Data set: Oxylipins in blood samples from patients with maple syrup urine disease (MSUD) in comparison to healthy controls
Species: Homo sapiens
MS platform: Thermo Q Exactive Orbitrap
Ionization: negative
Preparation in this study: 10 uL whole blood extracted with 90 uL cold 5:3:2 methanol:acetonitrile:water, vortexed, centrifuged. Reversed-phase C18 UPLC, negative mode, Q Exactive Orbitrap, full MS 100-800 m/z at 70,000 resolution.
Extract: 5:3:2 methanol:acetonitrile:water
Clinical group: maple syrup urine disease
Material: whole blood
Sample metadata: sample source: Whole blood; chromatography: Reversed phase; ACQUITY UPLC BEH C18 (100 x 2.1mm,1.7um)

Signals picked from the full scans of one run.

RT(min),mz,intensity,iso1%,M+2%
0.36,221.068,1.1e5,-,-
0.36,234.099,1.0e5,-,-
0.36,159.040,9.3e4,-,-
0.36,104.042,9.1e4,-,-
0.36,243.100,8.4e4,-,-
0.36,256.120,8.3e4,-,-
0.36,131.043,7.2e4,-,-
0.36,165.049,5.1e4,-,-
0.37,157.051,4.2e5,-,-
0.37,177.077,4.1e5,-,-
0.37,138.030,4.0e5,-,-
0.37,155.045,3.7e5,-,-
0.37,116.024,3.2e5,-,-
0.37,129.029,2.8e5,-,-
0.37,137.046,2.6e5,-,-
0.37,186.078,2.3e5,-,-
0.37,151.061,2.3e5,-,-
0.37,120.019,2.3e5,-,-
0.37,207.088,2.1e5,-,-
0.37,196.072,2.1e5,-,-
0.37,194.056,1.9e5,-,-
0.37,168.041,1.9e5,-,-
0.37,190.073,1.8e5,-,-
0.37,184.072,1.7e5,-,-
0.37,190.062,1.5e5,-,-
0.37,217.073,1.5e5,-,-
0.37,195.088,1.4e5,-,-
0.37,208.072,1.4e5,-,-
0.37,165.041,1.3e5,-,-
0.37,188.057,1.3e5,-,-
0.37,218.068,1.3e5,-,-
0.37,158.035,1.2e5,-,-
0.37,133.059,1.0e5,-,-
0.37,195.052,8.4e4,-,-
0.37,197.067,8.3e4,-,-
0.37,255.100,7.6e4,-,-
0.37,212.094,7.5e4,-,-
0.37,217.083,7.4e4,-,-
0.37,160.051,4.1e5,-,-
0.37,150.030,3.6e5,-,-
0.37,146.035,3.3e5,-,-
0.37,202.073,2.9e5,-,-
0.37,149.035,2.1e5,-,-
0.37,219.088,2.0e5,-,-
0.37,214.073,1.7e5,-,-
0.37,167.056,1.5e5,-,-
0.37,142.040,1.4e5,-,-
0.37,198.078,1.4e5,-,-
0.37,156.040,1.3e5,-,-
0.37,156.056,1.3e5,-,-
0.37,223.083,1.3e5,-,-
0.37,206.068,9.7e4,-,-
0.37,207.052,9.6e4,-,-
0.37,230.068,8.5e4,-,-
0.37,124.014,8.4e4,-,-
0.37,189.041,7.8e4,-,-
0.37,178.073,7.3e4,-,-
0.37,212.067,7.0e4,-,-
0.37,231.099,7.0e4,-,-
0.37,123.030,6.5e4,-,-
0.37,261.100,6.5e4,-,-
0.38,178.061,4.2e5,-,-
0.38,126.030,3.8e5,-,-
0.38,141.029,3.6e5,-,-
0.38,205.073,2.9e5,-,-
0.38,173.046,2.4e5,-,-
0.38,182.056,2.2e5,-,-
0.38,170.056,1.7e5,-,-
0.38,153.030,1.7e5,-,-
0.38,135.019,1.7e5,-,-
0.38,180.041,1.3e5,-,-
0.38,245.104,1.1e5,-,-
0.38,235.083,1.1e5,-,-
0.38,147.030,1.1e5,-,-
0.38,184.062,9.9e4,-,-
0.38,104.024,9.6e4,-,-
0.38,112.003,8.6e4,-,-
0.38,126.038,8.3e4,-,-
0.38,258.100,8.1e4,-,-
0.38,185.056,8.1e4,-,-
0.38,225.099,7.8e4,-,-
0.38,226.073,7.8e4,-,-
0.38,139.014,7.4e4,-,-
0.38,233.068,6.7e4,-,-
0.38,273.111,6.6e4,-,-
0.38,108.027,6.3e4,-,-
0.38,262.095,6.2e4,-,-
0.38,188.093,5.8e4,-,-
0.38,250.095,5.8e4,-,-
0.38,155.056,5.3e4,-,-
0.38,171.067,4.2e5,-,-
0.38,187.062,3.6e5,-,-
0.38,193.072,3.4e5,-,-
0.38,201.078,2.3e5,-,-
0.38,216.089,2.2e5,-,-
0.38,172.062,1.6e5,-,-
0.38,203.057,1.5e5,-,-
0.38,232.084,1.5e5,-,-
0.38,162.030,1.4e5,-,-
0.38,107.037,1.2e5,-,-
